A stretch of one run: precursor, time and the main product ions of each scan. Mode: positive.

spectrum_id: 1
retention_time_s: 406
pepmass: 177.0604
mass_to_charge: [93.0350, 121.0316, 122.0340, 149.0271, 150.0305]
i: [345, 2673, 337, 10000, 1057]

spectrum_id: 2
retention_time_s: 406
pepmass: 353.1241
mass_to_charge: [121.0070, 130.0129, 149.0266, 168.0008, 177.0061, 186.0115, 195.0174, 204.0229, 209.0335, 223.0493]
i: [737, 964, 1533, 1826, 2876, 4319, 10000, 3494, 752, 1250]

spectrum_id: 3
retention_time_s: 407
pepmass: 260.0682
mass_to_charge: [121.0066, 130.0135, 139.0189, 149.0266, 150.0319, 177.0080, 181.0199, 186.0116, 195.0164, 204.0218]
i: [2452, 1500, 2335, 10000, 1163, 2091, 1373, 3774, 6807, 2166]

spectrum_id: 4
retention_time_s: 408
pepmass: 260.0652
mass_to_charge: [102.9946, 121.0292, 130.0111, 139.0144, 149.0249, 177.0037, 186.0082, 189.0244, 195.0138, 204.0194]
i: [2507, 1852, 3647, 3984, 10000, 2190, 4753, 1815, 9028, 2771]

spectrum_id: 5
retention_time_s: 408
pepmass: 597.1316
mass_to_charge: [149.0242, 251.0263, 269.0354, 281.0524, 299.0635, 300.0666, 317.0740, 318.0746, 393.0501, 396.9942]
i: [878, 1340, 2163, 5474, 10000, 1167, 3108, 845, 1740, 1143]

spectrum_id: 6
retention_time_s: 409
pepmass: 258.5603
mass_to_charge: [105.0332, 115.9635, 121.0281, 149.0233, 150.0266, 151.9918, 165.9717, 177.9797, 196.9856, 212.9854]
i: [1445, 1283, 1932, 10000, 2360, 1283, 1549, 1062, 1224, 1239]

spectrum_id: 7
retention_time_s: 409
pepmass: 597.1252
mass_to_charge: [233.0117, 251.0227, 269.0326, 281.0486, 282.0537, 299.0591, 300.0624, 317.0703, 393.0451, 396.9912]
i: [1299, 1577, 1279, 5405, 1172, 10000, 1975, 2312, 2156, 1063]

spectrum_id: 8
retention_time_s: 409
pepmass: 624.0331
mass_to_charge: [393.9704, 477.9879, 540.0054, 558.0165, 622.0289]
i: [359, 506, 1230, 459, 10000]

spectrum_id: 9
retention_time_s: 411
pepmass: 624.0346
mass_to_charge: [393.9702, 475.9930, 477.9868, 540.0052, 558.0142, 622.0292]
i: [353, 324, 579, 1274, 612, 10000]

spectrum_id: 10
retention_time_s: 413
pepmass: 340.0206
mass_to_charge: [105.0357, 118.0860, 121.0286, 149.0214, 151.9881, 177.0524, 177.9717, 204.0180, 233.0200, 240.2280]
i: [1382, 874, 1090, 10000, 1071, 1241, 1306, 883, 836, 1890]

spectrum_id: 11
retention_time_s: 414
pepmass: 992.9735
mass_to_charge: [104.0517, 120.0786, 130.0630, 159.0887, 245.0901, 262.1001, 344.1602, 391.1414, 431.1884, 542.2241]
i: [5132, 7192, 4746, 10000, 7505, 9272, 6782, 5088, 4475, 5024]

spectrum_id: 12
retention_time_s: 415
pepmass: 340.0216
mass_to_charge: [136.0609, 149.0210, 150.0214, 165.9667, 186.0076, 195.0141, 207.0283, 233.0047, 240.2315, 269.0322]
i: [1284, 10000, 889, 792, 1244, 784, 986, 856, 3296, 767]

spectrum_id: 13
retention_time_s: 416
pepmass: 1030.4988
mass_to_charge: [120.0793, 147.1129, 159.0917, 244.0943, 245.0940, 344.1630, 347.2283, 475.2853, 574.3553, 667.3290]
i: [6528, 3757, 10000, 2954, 8325, 3928, 5679, 7700, 4390, 4097]

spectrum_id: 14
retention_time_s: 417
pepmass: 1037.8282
mass_to_charge: [104.0527, 110.0710, 120.0793, 129.1012, 159.0918, 244.0859, 245.0947, 344.1628, 542.2295, 1037.8291]
i: [4519, 3130, 4993, 3157, 3157, 2462, 10000, 4673, 3784, 3506]

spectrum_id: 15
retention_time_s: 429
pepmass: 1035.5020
mass_to_charge: [120.0792, 126.0585, 129.1005, 136.0749, 159.0901, 215.1355, 228.1353, 245.0946, 431.1938, 574.8040]
i: [10000, 2983, 6460, 5146, 8042, 4856, 2805, 4431, 2852, 3052]

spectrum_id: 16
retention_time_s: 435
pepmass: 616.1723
mass_to_charge: [186.1362, 316.9630, 396.9418, 418.7578, 510.8010, 557.1631, 557.2597, 558.1617, 614.1998, 616.1729]
i: [824, 674, 749, 777, 684, 4690, 749, 2350, 861, 10000]

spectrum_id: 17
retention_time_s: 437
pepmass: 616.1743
mass_to_charge: [187.1056, 245.0786, 297.0608, 555.1701, 557.1613, 558.0140, 558.1669, 559.1661, 614.1814, 616.1742]
i: [854, 560, 546, 644, 4822, 679, 1106, 1127, 1106, 10000]

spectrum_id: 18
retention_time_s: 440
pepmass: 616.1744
mass_to_charge: [212.1044, 498.1524, 499.1509, 555.1613, 557.1619, 558.1637, 559.1697, 566.3178, 614.1783, 616.1734]
i: [360, 464, 388, 740, 5786, 1957, 450, 407, 1166, 10000]

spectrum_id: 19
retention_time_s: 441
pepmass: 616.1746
mass_to_charge: [312.9977, 485.1454, 539.9985, 555.1633, 556.1640, 557.1603, 558.1635, 559.1682, 614.1803, 616.1745]
i: [383, 435, 357, 526, 447, 3728, 2181, 702, 927, 10000]

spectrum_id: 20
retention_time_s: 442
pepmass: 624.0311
mass_to_charge: [475.9911, 477.9887, 540.0054, 558.0162, 622.0291]
i: [316, 396, 1135, 392, 10000]

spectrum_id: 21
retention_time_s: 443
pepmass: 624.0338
mass_to_charge: [393.9697, 455.9875, 475.9924, 477.9886, 540.0056, 558.0153, 622.0297]
i: [470, 355, 374, 549, 1440, 482, 10000]

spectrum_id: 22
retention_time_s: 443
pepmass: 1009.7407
mass_to_charge: [120.0795, 129.1013, 136.0744, 183.1485, 204.1334, 244.0921, 314.1160, 315.1280, 326.1712, 794.4032]
i: [7949, 4785, 8101, 5767, 5117, 5425, 5679, 6406, 10000, 5298]

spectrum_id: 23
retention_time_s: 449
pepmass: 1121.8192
mass_to_charge: [120.0807, 129.1003, 136.0750, 183.1485, 204.1332, 242.1475, 244.0923, 314.1167, 326.1707, 794.4025]
i: [8052, 8574, 10000, 5215, 4595, 5166, 6377, 6221, 7925, 5469]

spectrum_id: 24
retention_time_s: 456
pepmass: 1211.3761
mass_to_charge: [120.0793, 272.1718, 284.0698, 302.0798, 320.0904, 415.1638, 433.1740, 484.2496, 562.2162, 644.2797]
i: [4756, 3076, 3506, 10000, 6055, 7026, 5293, 8740, 3533, 4521]

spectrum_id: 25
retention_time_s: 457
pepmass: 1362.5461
mass_to_charge: [284.0681, 302.0792, 320.0906, 415.1633, 433.1747, 484.2492, 485.2512, 562.2170, 644.2848, 761.3107]
i: [2423, 7275, 5459, 5693, 3982, 10000, 2419, 4131, 2448, 2372]

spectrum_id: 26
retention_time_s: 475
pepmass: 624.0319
mass_to_charge: [393.9693, 413.9741, 477.9874, 540.0053, 622.0286]
i: [315, 303, 536, 1176, 10000]

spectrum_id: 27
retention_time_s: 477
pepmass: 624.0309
mass_to_charge: [393.9701, 475.9929, 477.9889, 540.0050, 558.0140, 622.0286]
i: [337, 304, 547, 1255, 374, 10000]

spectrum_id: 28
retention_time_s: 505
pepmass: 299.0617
mass_to_charge: [184.0731, 225.0512, 265.0187, 267.0034, 268.9925, 281.0477, 282.0534, 282.2786, 282.3499, 283.2802]
i: [797, 747, 768, 691, 740, 1234, 662, 10000, 909, 4136]

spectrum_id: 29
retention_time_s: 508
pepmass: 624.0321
mass_to_charge: [393.9707, 475.9914, 477.9884, 540.0051, 558.0159, 622.0292, 624.0301]
i: [404, 318, 488, 1174, 439, 10000, 310]

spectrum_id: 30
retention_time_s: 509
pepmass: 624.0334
mass_to_charge: [455.9859, 477.9876, 540.0048, 558.0144, 622.0291, 624.0306]
i: [316, 457, 1179, 453, 10000, 302]

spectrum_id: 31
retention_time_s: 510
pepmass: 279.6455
mass_to_charge: [104.1065, 112.9900, 118.9188, 124.9977, 135.9234, 136.9319, 162.9459, 184.0728, 192.9549, 198.9668]
i: [4246, 2128, 2920, 3669, 2269, 3691, 3269, 10000, 1965, 2573]

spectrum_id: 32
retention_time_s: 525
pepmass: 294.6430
mass_to_charge: [115.9645, 170.9106, 178.9183, 184.9276, 196.9275, 206.9214, 214.9401, 237.9917, 252.9570, 256.0013]
i: [3879, 2253, 2852, 2344, 2642, 2388, 2791, 7524, 2776, 10000]

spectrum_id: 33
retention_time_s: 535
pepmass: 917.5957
mass_to_charge: [159.0930, 266.2830, 339.2883, 340.2943, 420.2889, 438.2961, 439.2983, 462.2983, 480.3067, 481.3083]
i: [1262, 2607, 10000, 2520, 1444, 7129, 2231, 3223, 8789, 2390]

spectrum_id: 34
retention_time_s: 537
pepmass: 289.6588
mass_to_charge: [104.1045, 124.9980, 184.0720, 196.9291, 215.9570, 223.9974, 237.9921, 256.0048, 256.0237, 259.0075]
i: [5713, 3997, 10000, 4941, 3843, 3630, 3784, 4229, 4536, 3879]

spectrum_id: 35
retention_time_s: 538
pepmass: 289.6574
mass_to_charge: [104.1056, 124.9985, 165.0300, 181.0264, 184.0723, 198.1135, 237.9920, 238.9986, 240.0984, 256.0038]
i: [2729, 6074, 3306, 3247, 10000, 4343, 5239, 3486, 6494, 4263]

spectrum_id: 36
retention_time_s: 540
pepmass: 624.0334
mass_to_charge: [477.9883, 540.0046, 558.0154, 622.0291]
i: [450, 1226, 496, 10000]

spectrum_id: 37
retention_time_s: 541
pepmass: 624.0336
mass_to_charge: [455.9856, 477.9882, 540.0049, 558.0160, 622.0291]
i: [330, 564, 1129, 438, 10000]

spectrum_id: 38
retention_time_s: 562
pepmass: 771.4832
mass_to_charge: [120.0795, 136.0732, 159.0901, 184.0723, 187.1735, 357.2061, 408.7345, 420.1661, 497.1015, 771.4845]
i: [1537, 1261, 1552, 1995, 1149, 1302, 1080, 1066, 1274, 10000]

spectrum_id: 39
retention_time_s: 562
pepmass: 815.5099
mass_to_charge: [120.0794, 136.0724, 169.0996, 185.1734, 355.1578, 442.2658, 504.3064, 677.8599, 699.4147, 815.5112]
i: [2218, 1722, 1486, 1445, 1505, 1525, 2673, 1763, 1941, 10000]

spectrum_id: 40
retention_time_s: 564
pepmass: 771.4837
mass_to_charge: [112.9950, 184.0695, 235.1046, 245.0784, 343.3046, 398.8367, 477.2324, 523.4570, 617.3122, 771.4809]
i: [1116, 1198, 1102, 1019, 1254, 1088, 1061, 1047, 1185, 10000]

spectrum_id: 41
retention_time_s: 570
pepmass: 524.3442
mass_to_charge: [104.1011, 124.9927, 184.0636, 185.0662, 341.2866, 506.3315, 524.3435]
i: [1708, 632, 10000, 680, 607, 453, 1871]

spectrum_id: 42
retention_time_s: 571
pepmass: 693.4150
mass_to_charge: [48.0322, 121.0848, 159.1024, 185.1457, 212.2112, 257.1108, 282.1007, 425.1082, 500.5231, 693.4146]
i: [337, 306, 306, 323, 341, 315, 319, 319, 319, 10000]

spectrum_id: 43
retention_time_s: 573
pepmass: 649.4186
mass_to_charge: [157.9621, 166.9297, 180.0894, 184.0638, 201.1172, 375.2350, 480.7215, 646.2567, 647.2863, 649.4188]
i: [254, 224, 221, 1261, 251, 438, 237, 227, 221, 10000]

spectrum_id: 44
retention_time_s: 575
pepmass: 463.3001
mass_to_charge: [155.0102, 208.0421, 292.2978, 294.3153, 295.9004, 312.3243, 337.1580, 349.1336, 377.1940, 463.3008]
i: [312, 296, 439, 1724, 300, 506, 672, 352, 332, 10000]

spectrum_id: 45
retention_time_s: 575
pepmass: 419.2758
mass_to_charge: [143.0209, 157.9843, 163.0791, 192.9445, 226.9966, 242.8306, 293.1358, 321.2201, 380.9945, 419.2758]
i: [251, 244, 234, 237, 240, 271, 1382, 234, 237, 10000]

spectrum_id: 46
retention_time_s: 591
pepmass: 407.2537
mass_to_charge: [62.0538, 94.0732, 112.9993, 136.0593, 151.0147, 169.0247, 223.0609, 225.0409, 233.2261, 363.0492]
i: [938, 938, 6680, 1406, 1302, 10000, 1393, 1615, 911, 1016]

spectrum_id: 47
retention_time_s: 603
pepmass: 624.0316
mass_to_charge: [393.9690, 455.9861, 477.9886, 540.0042, 558.0145, 622.0288]
i: [331, 345, 510, 1182, 468, 10000]

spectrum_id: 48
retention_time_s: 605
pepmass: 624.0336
mass_to_charge: [393.9700, 477.9868, 540.0055, 558.0155, 622.0289]
i: [369, 550, 1226, 475, 10000]

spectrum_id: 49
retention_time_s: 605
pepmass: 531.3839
mass_to_charge: [130.9289, 131.9749, 223.0755, 225.1228, 229.9710, 334.1191, 365.9486, 444.4700, 465.1858, 531.3830]
i: [1231, 1018, 1170, 1033, 881, 912, 1018, 1049, 942, 10000]

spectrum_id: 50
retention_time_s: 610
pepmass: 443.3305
mass_to_charge: [109.1073, 151.1125, 172.9932, 183.9459, 184.9502, 185.9761, 195.0126, 310.0506, 381.7400, 443.3341]
i: [1011, 735, 667, 690, 678, 713, 966, 782, 816, 10000]

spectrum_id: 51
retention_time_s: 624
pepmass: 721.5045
mass_to_charge: [136.0732, 184.0744, 203.0226, 243.1281, 336.9991, 341.9029, 398.9360, 415.2342, 595.2687, 721.5027]
i: [431, 875, 684, 450, 554, 425, 456, 499, 437, 10000]

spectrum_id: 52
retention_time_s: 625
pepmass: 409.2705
mass_to_charge: [97.9664, 112.9988, 115.0014, 118.9412, 141.9576, 159.9740, 169.0252, 171.0301, 172.0037, 184.0196]
i: [2124, 10000, 1028, 1037, 2725, 995, 7700, 1045, 1062, 1681]

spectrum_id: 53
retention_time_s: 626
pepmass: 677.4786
mass_to_charge: [184.0716, 267.0757, 342.2302, 345.2485, 357.1686, 394.8613, 495.4036, 586.2584, 596.0742, 677.4783]
i: [439, 316, 281, 338, 342, 277, 294, 299, 338, 10000]

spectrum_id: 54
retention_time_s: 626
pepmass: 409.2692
mass_to_charge: [94.9866, 97.9653, 112.9984, 141.9600, 159.9727, 169.0253, 170.0011, 178.0069, 191.0092, 282.1255]
i: [645, 1664, 10000, 1041, 652, 7827, 814, 743, 652, 737]

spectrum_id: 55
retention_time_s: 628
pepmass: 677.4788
mass_to_charge: [184.0788, 314.2827, 334.9081, 339.1777, 371.2725, 372.9865, 425.2146, 473.8907, 651.5355, 677.4767]
i: [1516, 753, 698, 775, 807, 742, 1145, 861, 742, 10000]

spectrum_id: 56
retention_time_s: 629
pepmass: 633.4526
mass_to_charge: [156.0515, 247.2148, 295.2103, 301.8766, 311.3004, 357.1556, 488.8051, 622.7028, 630.5307, 633.4515]
i: [269, 266, 262, 246, 250, 246, 353, 250, 250, 10000]

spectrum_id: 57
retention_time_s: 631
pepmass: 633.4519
mass_to_charge: [326.9026, 327.7982, 455.3860, 508.8755, 521.9850, 550.0692, 558.1218, 575.7037, 614.4664, 633.4545]
i: [2214, 1161, 1180, 1343, 1451, 1271, 1161, 1361, 1161, 10000]

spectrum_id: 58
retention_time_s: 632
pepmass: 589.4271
mass_to_charge: [176.9901, 203.0268, 256.0784, 262.1223, 291.9170, 304.2922, 307.0097, 408.1283, 436.0038, 589.4260]
i: [328, 323, 323, 333, 328, 358, 379, 328, 439, 10000]

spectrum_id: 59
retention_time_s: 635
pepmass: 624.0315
mass_to_charge: [393.9691, 455.9861, 475.9917, 477.9872, 540.0048, 558.0153, 622.0287]
i: [334, 311, 324, 610, 1287, 409, 10000]

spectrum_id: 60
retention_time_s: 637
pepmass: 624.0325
mass_to_charge: [455.9877, 475.9922, 477.9872, 540.0056, 558.0154, 622.0292]
i: [314, 309, 601, 1193, 408, 10000]

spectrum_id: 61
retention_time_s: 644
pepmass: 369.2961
mass_to_charge: [49.9410, 147.9818, 149.0215, 169.9170, 257.0273, 267.1150, 277.9533, 327.2284, 327.2804, 369.2961]
i: [539, 600, 1130, 548, 574, 574, 574, 721, 548, 10000]

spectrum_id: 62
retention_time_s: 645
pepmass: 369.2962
mass_to_charge: [124.0880, 142.9949, 145.0033, 158.9940, 173.0064, 173.9935, 187.0021, 190.0043, 284.9695, 369.2975]
i: [1383, 1038, 1116, 1053, 1447, 1038, 1698, 1053, 1273, 10000]

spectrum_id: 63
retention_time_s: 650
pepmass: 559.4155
mass_to_charge: [170.0543, 204.9261, 210.1812, 214.9948, 375.0626, 419.2462, 436.3817, 437.1586, 557.3099, 559.4147]
i: [491, 531, 507, 475, 507, 483, 507, 547, 531, 10000]

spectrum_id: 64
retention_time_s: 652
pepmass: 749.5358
mass_to_charge: [184.0717, 185.0754, 339.2859, 361.2710, 362.1658, 392.3023, 456.1373, 498.1620, 611.5580, 749.5361]
i: [3364, 1056, 901, 1170, 704, 849, 683, 673, 673, 10000]

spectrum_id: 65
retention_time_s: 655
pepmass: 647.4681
mass_to_charge: [182.0181, 183.0628, 343.1905, 344.1965, 349.8661, 360.6711, 361.2074, 365.3559, 370.1436, 647.4655]
i: [603, 554, 4971, 1157, 538, 579, 921, 546, 530, 10000]

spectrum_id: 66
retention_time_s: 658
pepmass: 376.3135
mass_to_charge: [98.9842, 148.9977, 177.0229, 189.0022, 227.0306, 237.0556, 333.1395, 334.1714, 335.1584, 376.3138]
i: [1395, 1504, 1490, 1355, 1666, 1626, 1639, 1761, 3538, 10000]

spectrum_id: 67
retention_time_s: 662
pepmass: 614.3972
mass_to_charge: [154.9757, 224.0475, 236.0455, 275.0665, 277.0908, 295.0932, 316.1551, 334.1591, 335.1662, 336.1660]
i: [1824, 2072, 1592, 1715, 1824, 2551, 1947, 10000, 3679, 1608]

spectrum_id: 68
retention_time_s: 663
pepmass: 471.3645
mass_to_charge: [134.9822, 169.0262, 179.8898, 187.0052, 268.9830, 299.8977, 338.1793, 341.3058, 411.1377, 471.3645]
i: [540, 826, 344, 516, 364, 354, 472, 634, 369, 10000]

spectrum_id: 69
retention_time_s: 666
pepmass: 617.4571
mass_to_charge: [204.9729, 247.9301, 285.9468, 333.9449, 371.9627, 455.9850, 477.9868, 540.0021, 558.0151, 617.4570]
i: [427, 423, 576, 566, 432, 679, 1412, 3340, 589, 10000]

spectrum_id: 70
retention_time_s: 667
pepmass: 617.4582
mass_to_charge: [272.9387, 349.9603, 393.9700, 415.9669, 455.9875, 475.9932, 477.9884, 540.0057, 558.0152, 617.4563]
i: [341, 328, 579, 468, 381, 851, 1207, 2235, 793, 10000]

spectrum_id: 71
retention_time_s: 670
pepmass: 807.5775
mass_to_charge: [157.9945, 184.0718, 211.1012, 254.1481, 476.2815, 488.8845, 611.4255, 625.5148, 783.5248, 807.5768]
i: [693, 8691, 591, 600, 651, 625, 591, 684, 651, 10000]

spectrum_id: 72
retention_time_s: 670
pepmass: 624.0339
mass_to_charge: [393.9710, 413.9778, 477.9872, 540.0054, 558.0130, 622.0291]
i: [368, 305, 611, 1350, 547, 10000]

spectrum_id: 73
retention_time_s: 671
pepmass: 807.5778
mass_to_charge: [125.0007, 127.0595, 184.0721, 185.0728, 228.1693, 479.7201, 501.7443, 540.1703, 562.8609, 807.5786]
i: [497, 583, 10000, 756, 518, 540, 576, 583, 547, 7236]

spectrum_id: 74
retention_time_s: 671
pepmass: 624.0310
mass_to_charge: [393.9708, 475.9926, 477.9887, 540.0049, 558.0139, 622.0289]
i: [379, 309, 604, 1318, 489, 10000]

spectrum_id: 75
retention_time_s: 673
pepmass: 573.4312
mass_to_charge: [162.9954, 167.0323, 167.1454, 184.0781, 236.9322, 265.9335, 340.0495, 350.0370, 472.1657, 573.4315]
i: [330, 330, 353, 375, 370, 403, 330, 336, 370, 10000]

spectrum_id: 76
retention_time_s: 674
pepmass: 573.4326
mass_to_charge: [145.9887, 194.9183, 344.9090, 353.9230, 365.9660, 452.6753, 472.3040, 540.8311, 550.6569, 573.4314]
i: [217, 263, 217, 243, 213, 203, 240, 223, 247, 10000]

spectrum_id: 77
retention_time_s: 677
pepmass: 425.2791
mass_to_charge: [112.9979, 169.0224, 184.0752, 208.1020, 208.9517, 295.1851, 313.2015, 331.2056, 367.9306, 425.2774]
i: [991, 2227, 790, 858, 958, 924, 1102, 1492, 790, 10000]

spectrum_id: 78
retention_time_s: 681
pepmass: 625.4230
mass_to_charge: [331.9463, 393.9617, 415.9622, 475.9834, 477.9785, 539.9935, 540.9980, 558.0048, 622.0159, 623.0188]
i: [319, 491, 310, 332, 714, 1415, 577, 640, 10000, 4509]

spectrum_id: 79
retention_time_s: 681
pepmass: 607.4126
mass_to_charge: [127.9876, 147.9740, 184.0111, 188.0078, 310.1512, 311.1581, 312.1663, 327.1521, 347.1813, 351.2220]
i: [2834, 2871, 3369, 6187, 10000, 5063, 2781, 3262, 6685, 5898]

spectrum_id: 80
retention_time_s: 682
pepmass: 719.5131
mass_to_charge: [184.0697, 213.0019, 213.2108, 230.0365, 304.1029, 437.9406, 465.9410, 499.4048, 561.5969, 719.5120]
i: [681, 193, 198, 218, 198, 198, 195, 201, 193, 10000]

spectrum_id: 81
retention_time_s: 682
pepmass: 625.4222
mass_to_charge: [455.9775, 475.9813, 477.9788, 539.9965, 540.9979, 558.0045, 622.0173, 623.0188]
i: [422, 507, 703, 1311, 589, 559, 10000, 3584]

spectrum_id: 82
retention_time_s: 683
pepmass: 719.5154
mass_to_charge: [152.0623, 158.0220, 184.0680, 273.2237, 285.2706, 362.2302, 523.7499, 557.8879, 620.2556, 719.5134]
i: [283, 292, 1154, 304, 376, 287, 321, 309, 300, 10000]

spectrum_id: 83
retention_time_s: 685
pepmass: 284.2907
mass_to_charge: [95.0833, 134.0932, 135.0947, 192.8691, 210.8802, 215.8833, 228.8924, 238.8743, 282.2166, 284.2908]
i: [1824, 3679, 1552, 2240, 1440, 1520, 1407, 1824, 2448, 10000]

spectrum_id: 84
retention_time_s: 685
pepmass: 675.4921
mass_to_charge: [95.0813, 143.9505, 184.0160, 184.0695, 184.1086, 356.1552, 379.2159, 427.3677, 647.3143, 675.4907]
i: [303, 303, 326, 517, 349, 326, 368, 326, 373, 10000]

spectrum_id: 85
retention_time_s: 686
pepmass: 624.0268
mass_to_charge: [393.9636, 455.9828, 475.9871, 477.9821, 539.9994, 558.0078, 622.0220]
i: [325, 325, 344, 551, 1322, 651, 10000]

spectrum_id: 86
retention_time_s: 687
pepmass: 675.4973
mass_to_charge: [184.0181, 184.0719, 228.1833, 310.1510, 381.2882, 431.2502, 476.0115, 545.1179, 547.4641, 675.4955]
i: [187, 785, 192, 299, 203, 187, 203, 192, 195, 10000]

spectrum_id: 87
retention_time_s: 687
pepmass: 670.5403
mass_to_charge: [169.1974, 175.1319, 177.1108, 184.0726, 257.2464, 310.1589, 430.2065, 539.9850, 622.0225, 623.0320]
i: [1625, 1692, 1558, 2847, 4221, 2043, 1592, 1592, 10000, 1859]

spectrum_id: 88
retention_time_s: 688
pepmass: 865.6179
mass_to_charge: [159.0950, 169.1931, 228.1293, 286.1405, 301.2092, 358.2087, 390.0675, 478.3258, 557.2840, 865.6157]
i: [905, 623, 790, 588, 807, 615, 623, 851, 623, 10000]

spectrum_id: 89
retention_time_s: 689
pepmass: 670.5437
mass_to_charge: [129.0863, 169.1936, 177.1081, 240.0863, 257.2465, 310.1566, 339.1924, 403.3379, 622.0295, 623.0280]
i: [2314, 2485, 1954, 2012, 4895, 1992, 2030, 1841, 10000, 4307]

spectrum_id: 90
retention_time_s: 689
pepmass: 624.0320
mass_to_charge: [393.9680, 455.9861, 475.9913, 477.9875, 540.0050, 558.0151, 622.0290, 624.0332]
i: [405, 328, 327, 558, 1493, 414, 10000, 323]

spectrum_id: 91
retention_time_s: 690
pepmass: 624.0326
mass_to_charge: [393.9687, 455.9858, 477.9894, 540.0059, 558.0134, 622.0291]
i: [367, 306, 635, 1340, 538, 10000]

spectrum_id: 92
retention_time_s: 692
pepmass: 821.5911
mass_to_charge: [129.1003, 133.0894, 159.0950, 184.0740, 311.2981, 556.1091, 639.6116, 696.5513, 793.4207, 821.5923]
i: [338, 354, 359, 1268, 389, 369, 338, 435, 379, 10000]

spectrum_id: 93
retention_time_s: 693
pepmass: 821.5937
mass_to_charge: [161.1230, 184.0715, 371.1923, 443.1640, 478.3278, 484.4205, 640.3459, 718.8768, 753.7343, 821.5937]
i: [370, 873, 347, 475, 361, 413, 328, 351, 356, 10000]

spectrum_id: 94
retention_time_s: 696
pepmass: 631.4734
mass_to_charge: [112.9930, 167.1068, 279.1075, 288.8683, 335.2101, 336.1751, 337.1876, 351.2461, 580.3585, 631.4741]
i: [193, 236, 271, 215, 296, 349, 261, 215, 188, 10000]

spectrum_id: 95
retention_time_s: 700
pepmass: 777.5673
mass_to_charge: [165.1265, 184.0729, 185.0735, 282.9813, 387.2895, 388.2846, 392.2846, 393.2910, 717.9069, 777.5679]
i: [226, 982, 300, 241, 434, 283, 232, 229, 253, 10000]

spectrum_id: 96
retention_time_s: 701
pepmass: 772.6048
mass_to_charge: [169.1925, 175.1333, 177.1183, 184.0724, 184.1117, 185.0785, 213.2227, 257.2500, 301.2758, 312.2943]
i: [901, 603, 476, 10000, 488, 1045, 632, 878, 654, 609]

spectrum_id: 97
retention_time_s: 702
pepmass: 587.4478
mass_to_charge: [133.9807, 251.1056, 257.1738, 299.1375, 300.1428, 301.1421, 347.7130, 383.9066, 504.3390, 587.4480]
i: [373, 347, 363, 4773, 1157, 363, 373, 394, 378, 10000]

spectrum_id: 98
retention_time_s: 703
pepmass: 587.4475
mass_to_charge: [190.9729, 220.8399, 252.0168, 299.1385, 300.1424, 377.7043, 530.0134, 558.0187, 585.2054, 587.4464]
i: [294, 268, 277, 2817, 428, 277, 272, 743, 268, 10000]

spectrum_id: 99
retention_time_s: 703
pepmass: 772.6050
mass_to_charge: [125.0332, 133.0853, 170.1995, 184.0724, 185.0743, 207.1888, 285.2811, 311.2914, 629.5571, 633.6835]
i: [743, 632, 726, 10000, 1025, 468, 416, 1464, 451, 421]

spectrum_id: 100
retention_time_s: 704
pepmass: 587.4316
mass_to_charge: [243.1126, 269.9383, 277.0836, 278.9740, 299.1305, 300.1377, 361.2090, 445.3472, 557.9984, 587.4321]
i: [208, 190, 217, 268, 1373, 301, 193, 196, 235, 10000]

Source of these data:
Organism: Homo sapiens
MS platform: maXis
Method: aqueous extract, maXis
Material: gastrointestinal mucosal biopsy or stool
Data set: Human dataset
Repository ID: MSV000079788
